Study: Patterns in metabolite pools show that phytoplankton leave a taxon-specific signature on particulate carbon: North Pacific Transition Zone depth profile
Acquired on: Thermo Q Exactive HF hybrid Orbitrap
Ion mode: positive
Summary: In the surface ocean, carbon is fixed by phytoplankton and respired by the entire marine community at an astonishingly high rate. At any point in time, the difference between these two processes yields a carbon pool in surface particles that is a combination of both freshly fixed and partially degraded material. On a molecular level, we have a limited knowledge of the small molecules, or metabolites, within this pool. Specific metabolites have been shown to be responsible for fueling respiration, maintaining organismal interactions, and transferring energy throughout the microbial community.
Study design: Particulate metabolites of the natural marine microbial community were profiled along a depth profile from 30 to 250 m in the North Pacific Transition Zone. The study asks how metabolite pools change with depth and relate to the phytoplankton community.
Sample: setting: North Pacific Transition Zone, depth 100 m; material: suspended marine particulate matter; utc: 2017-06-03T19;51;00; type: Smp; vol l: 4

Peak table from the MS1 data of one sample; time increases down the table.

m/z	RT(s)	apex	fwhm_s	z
358.234	229	2.7e4	24	-
179.081	229	2.4e4	11	-
238.119	230	3.1e4	48	-
184.108	230	2.7e4	26	-
140.054	231	3.6e4	24	-
340.619	232	3.3e4	8	-
158.081	232	3.2e4	15	-
262.144	232	3.0e4	28	-
155.107	232	2.9e4	12	-
324.077	232	2.8e4	13	-
197.129	232	2.6e4	8	-
278.248	232	2.5e4	13	-
249.123	232	2.5e4	9	-
181.127	233	1.1e5	15	-
332.186	233	3.9e4	100	-
108.056	233	3.8e4	89	-
288.207	233	3.2e4	24	-
327.337	233	3.1e4	17	-
209.129	233	2.9e4	26	-
342.218	233	2.7e4	7	-
112.059	233	2.7e4	6	-
140.107	234	3.5e4	36	-
299.160	234	3.3e4	12	-
206.129	234	3.2e4	83	-
400.992	234	3.2e4	8	-
258.156	234	2.6e4	9	-
164.101	235	4.6e4	18	-
165.008	235	3.2e4	19	-
456.884	235	3.0e4	27	-
392.603	236	3.6e4	5	-
458.883	236	2.8e4	7	-
174.103	237	3.9e4	100	-
100.051	237	3.1e4	75	-
234.918	237	2.4e4	17	-
226.108	238	3.1e4	46	-
162.091	238	3.0e4	11	-
210.124	238	2.7e4	5	-
357.967	238	2.5e4	15	-
117.103	239	6.2e4	11	-
498.147	239	5.6e4	123	-
135.092	239	3.6e4	101	-
113.084	239	3.1e4	43	-
160.087	239	3.3e4	5	-
189.961	239	3.0e4	17	-
162.066	239	3.0e4	15	-
188.118	239	2.9e4	15	-
140.126	240	4.0e4	24	-
318.170	240	3.5e4	38	-
166.117	240	3.2e4	103	-
144.077	241	3.0e4	20	-
177.102	241	2.8e4	17	-
168.088	241	2.8e4	10	-
188.128	242	3.9e4	28	-
187.097	242	3.1e4	47	-
150.078	242	3.1e4	15	-
169.108	242	2.8e4	10	-
106.053	243	3.2e4	44	-
154.086	243	2.7e4	27	-
384.978	243	2.4e4	4	-
213.094	244	1.1e5	21	-
201.113	244	3.2e4	15	-
288.144	244	3.1e4	61	-
206.067	244	3.0e4	13	-
197.129	244	2.9e4	16	-
867.340	244	2.5e4	6	-
323.175	245	4.2e4	84	-
212.895	245	3.3e4	26	-
561.700	245	2.9e4	13	-
155.107	245	2.7e4	5	-
156.138	245	2.5e4	17	-
97.065	246	3.5e4	73	-
90.055	246	3.2e4	76	-
215.103	246	2.8e4	15	-
382.200	246	2.6e4	15	-
210.124	246	2.6e4	6	-
316.176	246	2.5e4	7	-
222.124	246	2.4e4	8	-
301.176	246	2.3e4	6	-
279.019	246	2.3e4	6	-
106.065	247	2.9e4	40	-
284.295	247	2.8e4	6	-
121.076	247	2.7e4	4	-
302.223	247	2.5e4	10	-
260.150	248	2.9e4	8	-
226.180	249	3.1e4	51	-
158.097	249	3.0e4	39	-
256.263	250	3.2e4	28	-
192.138	250	3.0e4	8	-
210.076	250	2.5e4	12	-
114.055	251	3.8e4	45	-
421.233	251	3.2e4	33	-
492.324	251	3.0e4	17	-
158.081	251	2.8e4	18	-
199.144	251	2.7e4	22	-
85.040	251	9.1e4	15	-
362.023	251	2.4e4	13	-
115.087	252	9.9e4	17	-
154.086	252	2.4e4	17	-
717.127	253	4.5e4	115	-
656.754	253	3.8e4	8	-
182.173	253	3.1e4	7	-
280.121	253	2.5e4	17	-
484.058	254	3.3e4	34	-
209.103	254	3.0e4	26	-
161.082	254	2.9e4	10	-
173.129	254	2.4e4	6	-
66.035	255	2.6e4	21	-
120.102	258	6.8e4	9	-
177.102	258	3.3e4	17	-
366.210	258	2.8e4	9	-
191.961	258	2.7e4	16	-
166.134	258	2.5e4	8	-
616.223	259	3.4e4	20	-
301.176	259	3.1e4	33	-
354.051	259	2.3e4	10	-
686.690	260	3.2e4	26	-
148.039	260	2.9e4	17	-
193.096	261	2.6e4	10	-
309.041	261	2.3e4	11	-
283.165	262	3.6e4	64	-
184.108	262	3.1e4	28	-
200.103	262	2.4e4	9	-
170.092	262	4.0e4	98	-
164.071	262	3.3e4	20	-
147.931	263	4.4e4	126	-
170.129	263	3.7e4	127	-
154.061	263	3.6e4	29	-
145.097	263	3.4e4	28	-
336.148	263	3.0e4	18	-
282.170	263	2.9e4	14	-
406.222	263	2.6e4	31	-
218.139	263	2.6e4	11	-
242.158	263	2.5e4	13	-
262.144	263	2.5e4	5	-
124.040	264	8.6e4	50	-
208.108	264	4.0e4	110	-
100.059	264	3.8e4	75	-
112.062	264	3.3e4	21	-
342.218	264	3.3e4	29	-
140.071	264	2.6e4	11	-
222.124	264	2.6e4	17	-
284.295	264	2.5e4	16	-
188.128	265	3.2e4	8	-
149.014	265	2.7e4	8	-
112.095	267	4.5e4	29	-
164.093	267	4.2e4	110	-
183.113	267	3.1e4	13	-
189.961	267	3.0e4	7	-
249.123	267	2.9e4	25	-
180.159	267	2.9e4	18	-
222.149	268	4.2e4	130	-
209.129	268	3.0e4	21	-
107.086	268	2.7e4	25	-
190.050	269	3.8e4	136	-
313.044	269	3.7e4	60	-
271.137	269	3.4e4	26	-
156.113	269	3.3e4	13	-
161.082	269	3.1e4	10	-
277.890	269	2.9e4	21	-
172.097	269	2.8e4	21	-
155.107	269	2.3e4	7	-
299.161	270	3.3e4	64	-
186.222	270	2.8e4	32	-
327.337	270	2.8e4	5	-
149.060	271	4.1e4	106	-
335.978	271	3.4e4	19	-
366.210	271	3.2e4	12	-
177.033	271	3.1e4	11	-
362.068	271	3.1e4	46	-
240.171	271	3.1e4	38	-
259.148	271	2.8e4	5	-
177.055	271	2.8e4	42	-
484.178	271	2.8e4	7	-
179.081	271	2.5e4	6	-
132.077	271	2.4e4	13	-
340.123	272	6.9e4	23	-
258.170	272	3.5e4	17	-
120.081	272	2.9e4	27	-
316.285	272	2.8e4	67	-
130.061	272	2.4e4	9	-
168.088	272	2.4e4	11	-
159.092	272	2.4e4	8	-
399.394	272	2.4e4	11	-
220.119	272	2.4e4	9	-
149.931	274	4.3e4	114	-
203.129	274	2.7e4	13	-
141.047	274	3.4e4	14	-
154.086	274	3.4e4	9	-
225.123	275	3.8e4	41	-
227.532	275	3.0e4	16	-
456.885	275	2.9e4	9	-
210.124	275	2.8e4	27	-
308.197	275	2.6e4	9	-
215.129	275	2.4e4	12	-
297.181	276	4.9e4	66	-
461.139	276	4.7e4	159	-
479.192	276	4.2e4	23	-
178.986	276	2.4e4	17	-
214.065	277	1.0e5	43	-
197.129	277	3.8e4	41	-
121.076	277	3.2e4	45	-
193.002	277	3.1e4	65	-
173.129	277	3.0e4	42	-
342.218	277	2.9e4	10	-
238.119	277	2.8e4	8	-
274.093	277	2.6e4	6	-
251.985	277	2.3e4	16	-
274.274	278	3.7e4	104	-
85.051	278	3.5e4	6	-
165.139	278	3.0e4	33	-
63.058	278	2.9e4	48	-
245.150	278	2.7e4	15	-
177.102	279	2.6e4	14	-
484.058	280	3.7e4	9	-
335.978	280	2.8e4	10	-
105.034	280	2.8e4	6	-
66.035	281	3.0e4	12	-
149.107	281	2.9e4	89	-
160.087	281	2.8e4	37	-
198.186	281	2.7e4	7	-
141.139	282	7.3e4	17	-
176.093	282	3.0e4	38	-
354.051	282	2.4e4	9	-
140.107	283	4.1e4	37	-
358.234	283	3.7e4	25	-
328.202	283	3.3e4	41	-
89.080	283	2.9e4	9	-
147.092	283	2.8e4	23	-
169.134	283	2.6e4	12	-
140.126	284	4.2e4	19	-
324.077	284	3.8e4	47	-
327.337	284	3.3e4	20	-
174.113	284	3.1e4	12	-
271.166	284	2.9e4	8	-
347.150	285	5.8e4	16	-
381.239	285	4.0e4	55	-
258.156	285	3.3e4	16	-
209.103	285	3.1e4	37	-
243.135	285	3.1e4	14	-
421.233	285	2.8e4	4	-
336.147	285	2.5e4	21	-
220.119	285	2.4e4	6	-
331.202	285	4.4e4	127	-
280.121	285	3.0e4	39	-
259.148	285	3.0e4	27	-
112.059	285	2.8e4	16	-
218.104	285	2.8e4	6	-
106.066	285	2.7e4	20	-
316.176	286	3.5e4	13	-
168.088	286	3.2e4	6	-
226.180	286	3.1e4	23	-
192.138	286	3.0e4	13	-
158.118	286	2.6e4	6	-
113.084	286	2.5e4	6	-
238.119	287	2.8e4	20	-
137.059	288	3.8e4	18	-
100.051	288	2.7e4	6	-
172.153	288	2.6e4	11	-
302.223	289	3.3e4	45	-
260.150	289	2.6e4	26	-
152.107	289	2.4e4	10	-
593.199	290	2.5e4	11	-
288.207	291	2.9e4	22	-
183.102	291	2.4e4	10	-
294.952	292	3.9e4	97	-
198.080	292	3.9e4	16	-
288.144	292	3.4e4	11	-
106.053	292	3.3e4	36	-
272.150	292	3.3e4	80	-
361.603	292	3.2e4	27	-
234.135	292	3.2e4	44	-
210.124	292	3.0e4	11	-
330.264	292	2.9e4	13	-
342.107	292	2.7e4	6	-
201.113	292	2.5e4	15	-
399.911	293	1.5e5	96	-
550.709	293	1.4e5	64	-
183.113	293	3.4e4	30	-
107.086	293	3.3e4	12	-
139.988	293	3.2e4	65	-
167.101	293	3.2e4	23	-
262.144	293	2.9e4	27	-
161.082	293	2.9e4	18	-
112.095	294	4.7e4	25	-
285.200	294	3.4e4	16	-
225.123	294	3.1e4	10	-
498.648	294	2.8e4	14	-
207.113	294	2.7e4	5	-
233.140	294	2.3e4	13	-
252.025	295	3.0e4	44	-
165.139	295	2.5e4	13	-
227.531	296	2.8e4	5	-
178.986	296	2.5e4	5	-
144.077	296	3.2e4	21	-
251.985	298	2.8e4	14	-
114.055	299	3.7e4	39	-
133.076	300	3.3e4	106	-
350.612	301	4.4e4	38	-
279.159	301	4.3e4	138	-
867.340	301	3.3e4	21	-
174.113	301	3.1e4	12	-
212.894	302	3.1e4	7	-
169.109	302	3.0e4	53	-
211.300	302	2.9e4	5	-
213.094	303	1.3e5	24	-
551.211	303	8.8e4	58	-
214.127	303	4.8e4	181	-
394.189	303	4.6e4	89	-
184.108	303	3.0e4	17	-
140.071	303	3.0e4	7	-
63.058	303	3.0e4	15	-
220.133	303	2.8e4	9	-
301.176	303	2.7e4	8	-
245.150	303	2.6e4	5	-
89.080	304	2.8e4	8	-
341.919	305	4.7e4	45	-
420.332	305	2.5e4	11	-
114.067	306	1.4e5	20	-
134.118	306	7.2e4	49	-
179.118	306	5.2e4	131	-
314.908	306	4.8e4	44	-
656.754	306	4.5e4	27	-
210.124	306	4.4e4	5	-
193.144	306	3.9e4	196	-
187.097	306	3.2e4	8	-
180.045	306	2.7e4	12	-
458.883	307	1.4e5	31	-
167.007	307	1.3e5	30	-
551.709	307	6.1e4	35	-
370.821	307	5.2e4	9	-
373.962	307	5.2e4	27	-
147.055	307	4.6e4	69	-
111.075	307	3.7e4	28	-
161.096	307	3.7e4	83	-
242.223	307	3.1e4	6	-
294.951	307	2.8e4	5	-
502.711	308	1.2e5	12	-
152.948	308	9.0e4	24	-
547.816	308	8.7e4	23	-
147.978	308	7.9e4	31	-
447.160	308	7.7e4	92	-
285.818	308	7.0e4	19	-
545.817	308	6.5e4	24	-
255.939	308	5.0e4	27	-
299.160	308	3.8e4	14	-
416.987	308	3.7e4	20	-
166.109	308	3.5e4	89	-
165.139	308	3.2e4	9	-
98.080	308	3.2e4	45	-
283.819	309	1.3e5	17	-
446.865	309	1.1e5	22	-
504.709	309	1.0e5	11	-
445.667	309	8.6e4	94	-
368.822	309	8.4e4	10	-
275.937	309	7.7e4	24	-
312.828	309	7.6e4	20	-
277.935	309	6.9e4	22	-
253.941	309	5.3e4	22	-
288.144	309	4.5e4	16	-
317.042	309	4.4e4	9	-
326.925	309	3.9e4	50	-
100.051	309	3.8e4	23	-
283.165	309	3.4e4	12	-
367.952	309	3.4e4	15	-
636.748	309	3.3e4	5	-
209.103	309	3.1e4	8	-
264.160	309	3.0e4	6	-
310.830	310	1.6e5	14	-
417.775	310	1.5e5	13	-
281.821	310	1.2e5	15	-
533.800	310	9.4e4	19	-
243.149	310	9.3e4	269	-
315.043	310	8.9e4	19	-
531.802	310	8.0e4	16	-
500.713	310	7.4e4	10	-
506.708	310	5.9e4	8	-
535.798	310	5.2e4	16	-
549.813	310	4.0e4	11	-
167.101	310	3.9e4	9	-
158.081	310	3.6e4	44	-
209.129	310	3.3e4	17	-
242.284	310	3.2e4	12	-
239.128	310	2.7e4	13	-
234.912	311	1.5e5	19	-
239.944	311	1.5e5	15	-
236.910	311	1.3e5	18	-
384.978	311	1.1e5	38	-
308.832	311	9.6e4	15	-
132.965	311	9.6e4	28	-
127.062	311	9.5e4	143	-
196.885	311	8.5e4	25	-
339.921	311	8.5e4	49	-
359.966	311	6.2e4	32	-
154.947	311	5.3e4	26	-
241.943	311	4.0e4	6	-
142.123	311	3.9e4	8	-
328.877	311	3.9e4	11	-
206.129	311	3.5e4	46	-
327.337	311	3.4e4	13	-
358.234	311	3.3e4	10	-
